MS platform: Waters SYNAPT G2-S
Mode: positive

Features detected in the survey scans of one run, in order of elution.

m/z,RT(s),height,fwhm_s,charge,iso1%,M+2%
507.984,107,1.4e2,2,-,-,-
187.138,107,9.3e1,3,-,-,-
85.012,107,2.3e2,3,-,-,-
759.182,107,1.7e2,1,-,-,-
99.994,107,1.4e2,3,-,-,-
132.117,108,1.3e2,3,-,-,-
170.143,108,2.3e2,2,-,-,-
429.032,108,3.0e2,1,-,-,-
136.945,108,2.1e2,2,-,-,-
102.984,108,1.6e2,3,-,-,-
183.126,109,2.9e2,2,-,-,-
170.109,109,1.5e2,5,-,-,-
768.070,109,3.0e2,2,-,-,-
125.041,109,2.9e2,1,-,-,-
157.057,109,3.4e2,5,-,-,-
150.127,109,3.8e2,3,-,-,-
126.037,109,2.3e2,1,-,-,-
768.089,109,1.1e2,3,-,-,-
197.140,110,1.5e2,3,-,-,-
517.679,110,1.4e2,3,-,-,-
182.203,110,1.5e2,2,-,-,-
158.027,110,1.0e2,1,-,-,-
195.134,110,9.8e1,1,-,-,-
187.137,110,9.2e1,1,-,-,-
149.038,110,3.5e2,1,-,-,-
261.134,110,1.6e2,1,-,-,-
177.140,110,1.7e2,4,-,-,-
256.975,111,3.0e2,2,-,-,-
210.123,111,9.1e1,3,-,-,-
171.164,111,2.2e2,2,-,-,-
84.014,112,2.6e2,3,-,-,-
161.110,112,2.2e2,3,-,-,-
143.033,112,1.6e2,2,-,-,-
132.118,112,1.4e2,2,-,-,-
341.092,112,1.0e2,2,-,-,-
170.142,112,1.6e2,2,-,-,-
186.070,112,7.8e1,1,-,-,-
768.067,113,3.4e2,3,1,49,-
348.069,113,1.5e2,1,-,-,-
507.988,113,2.2e2,3,-,-,-
140.016,113,4.3e2,2,-,-,-
122.075,113,1.6e2,1,-,-,-
197.140,113,1.5e2,2,-,-,-
99.994,114,1.4e2,6,-,-,-
429.036,114,1.3e2,4,-,-,-
85.012,114,1.0e2,1,-,-,-
199.192,114,1.7e2,2,-,-,-
156.090,114,1.2e2,3,-,-,-
175.133,114,5.4e1,2,-,-,-
171.162,114,4.6e2,1,-,-,-
384.562,114,4.1e2,5,-,-,-
128.968,114,2.5e2,4,-,-,-
111.108,114,2.4e2,1,-,-,-
175.067,114,1.2e2,3,-,-,-
143.035,115,1.2e2,4,-,-,-
149.037,115,3.0e2,3,-,-,-
177.138,115,1.5e2,3,-,-,-
161.107,115,1.3e2,4,-,-,-
195.133,115,1.3e2,3,-,-,-
84.015,117,2.0e2,4,-,-,-
105.049,117,1.5e2,2,-,-,-
171.162,117,4.0e2,5,-,-,-
152.070,117,6.7e1,3,-,-,-
768.067,117,2.4e2,2,-,-,-
671.133,117,1.3e2,1,-,-,-
172.957,117,1.7e2,4,-,-,-
132.117,117,1.1e2,4,-,-,-
183.124,118,2.6e2,1,-,-,-
122.076,118,1.7e2,2,-,-,-
158.027,118,1.4e2,2,-,-,-
348.071,118,3.9e2,1,-,-,-
101.024,118,1.7e2,4,-,-,-
403.530,118,1.0e2,3,-,-,-
183.126,118,3.5e2,1,-,-,-
84.014,119,8.9e1,1,-,-,-
170.140,119,1.3e2,1,-,-,-
136.090,119,8.6e1,1,-,-,-
128.970,119,2.8e2,1,-,-,-
126.092,119,1.0e2,1,-,-,-
349.074,119,8.1e1,2,-,-,-
111.107,120,3.3e2,2,-,-,-
85.011,120,1.7e2,1,-,-,-
210.123,120,1.4e2,1,-,-,-
179.120,120,8.1e1,3,-,-,-
429.033,120,1.7e2,2,-,-,-
671.141,120,1.5e2,2,-,-,-
692.106,120,1.4e2,1,-,-,-
769.074,120,1.1e2,1,-,-,-
142.050,120,1.8e2,1,-,-,-
759.181,120,1.4e2,2,-,-,-
159.010,120,8.3e1,2,-,-,-
671.129,120,2.6e2,4,-,-,-
84.014,120,1.6e2,1,-,-,-
348.065,121,2.4e2,2,-,-,-
282.090,121,9.1e1,2,-,-,-
214.966,121,2.6e2,1,-,-,-
157.056,121,2.1e2,3,-,-,-
140.018,121,3.1e2,3,-,-,-
507.987,121,2.4e2,3,-,-,-
197.139,121,1.9e2,3,-,-,-
125.041,121,3.4e2,2,-,-,-
769.074,121,7.6e1,2,-,-,-
768.085,122,2.1e2,3,-,-,-
101.024,122,1.9e2,8,-,-,-
413.261,122,1.1e2,3,-,-,-
256.972,123,4.2e2,3,-,-,-
126.037,123,2.4e2,3,-,-,-
126.092,123,8.6e1,3,-,-,-
149.039,123,1.9e2,2,-,-,-
199.194,123,1.7e2,2,-,-,-
348.071,123,4.7e2,1,-,-,-
177.139,123,2.5e2,2,-,-,-
170.110,124,2.0e2,2,-,-,-
429.031,124,1.3e2,1,-,-,-
150.127,124,3.6e2,1,-,-,-
384.561,124,3.7e2,3,-,-,-
240.996,124,3.0e2,1,-,-,-
158.026,124,2.4e2,3,-,-,-
671.137,124,1.3e2,3,-,-,-
85.011,124,1.3e2,6,-,-,-
102.983,125,1.5e2,6,-,-,-
99.994,125,1.4e2,6,-,-,-
183.125,125,4.4e2,2,-,-,-
256.975,125,3.8e2,6,-,-,-
157.058,125,3.0e2,3,-,-,-
141.081,125,2.1e2,3,-,-,-
768.067,125,1.4e2,4,-,-,-
122.075,125,1.2e2,4,-,-,-
280.100,125,4.2e2,12,1,28,-
349.072,125,6.9e1,3,-,-,-
671.127,127,8.4e1,2,-,-,-
128.968,127,2.5e2,8,-,-,-
429.031,127,1.4e2,6,-,-,-
161.110,127,1.4e2,5,-,-,-
105.050,130,1.8e2,6,-,-,-
517.680,130,1.4e2,7,-,-,-
172.958,132,1.6e2,8,-,-,-
119.050,132,3.4e2,8,-,-,-
175.067,132,1.4e2,9,-,-,-
261.134,132,1.1e2,8,-,-,-
137.073,132,8.0e1,5,-,-,-
338.966,133,7.5e1,4,-,-,-
240.997,133,2.2e2,4,-,-,-
159.073,134,1.1e2,7,-,-,-
768.069,134,3.6e2,3,-,-,-
197.143,135,1.4e2,4,-,-,-
385.063,135,1.2e2,5,-,-,-
143.034,135,1.0e2,5,-,-,-
161.111,135,1.5e2,8,-,-,-
429.031,135,8.9e1,2,-,-,-
149.037,135,3.0e2,1,-,-,-
280.101,136,4.8e2,7,-,-,-
126.036,136,1.9e2,9,-,-,-
170.110,136,1.8e2,9,-,-,-
199.193,136,1.3e2,4,-,-,-
156.090,136,1.0e2,4,-,-,-
384.559,136,3.4e2,6,-,-,-
101.024,136,2.5e2,2,-,-,-
518.179,136,1.2e2,2,-,-,-
125.042,136,2.1e2,2,-,-,-
150.127,136,3.3e2,1,-,-,-
768.078,136,2.3e2,2,-,-,-
84.014,137,2.2e2,2,-,-,-
179.078,137,9.8e1,4,-,-,-
136.936,137,1.3e2,2,-,-,-
125.040,137,3.0e2,3,-,-,-
177.140,137,1.9e2,2,-,-,-
355.066,137,6.7e1,1,-,-,-
136.946,137,3.2e2,3,-,-,-
197.139,137,1.5e2,6,-,-,-
121.055,137,1.3e2,1,-,-,-
159.073,138,1.2e2,2,-,-,-
99.993,138,1.4e2,2,-,-,-
170.143,139,1.6e2,2,-,-,-
134.956,139,9.0e1,4,-,-,-
142.051,140,2.8e2,5,-,-,-
241.996,140,9.7e1,4,-,-,-
158.027,140,9.0e1,4,-,-,-
759.182,140,8.4e1,7,-,-,-
111.107,142,3.1e2,3,-,-,-
240.996,142,2.9e2,8,-,-,-
154.946,142,7.1e1,7,-,-,-
199.191,142,1.1e2,6,-,-,-
126.039,142,1.8e2,3,-,-,-
159.074,142,1.1e2,5,-,-,-
117.000,143,8.1e1,4,-,-,-
197.140,143,2.1e2,1,-,-,-
219.065,144,2.0e2,2,-,-,-
84.014,144,1.6e2,4,-,-,-
144.047,144,4.4e1,3,-,-,-
157.056,144,2.6e2,11,-,-,-
128.969,144,1.9e2,2,-,-,-
129.117,144,7.7e1,2,-,-,-
132.118,144,1.6e2,3,-,-,-
136.091,145,1.4e2,6,-,-,-
384.562,145,3.6e2,4,-,-,-
119.051,145,1.8e2,3,-,-,-
158.026,145,1.7e2,2,-,-,-
769.079,145,1.6e2,2,-,-,-
85.011,145,1.4e2,4,-,-,-
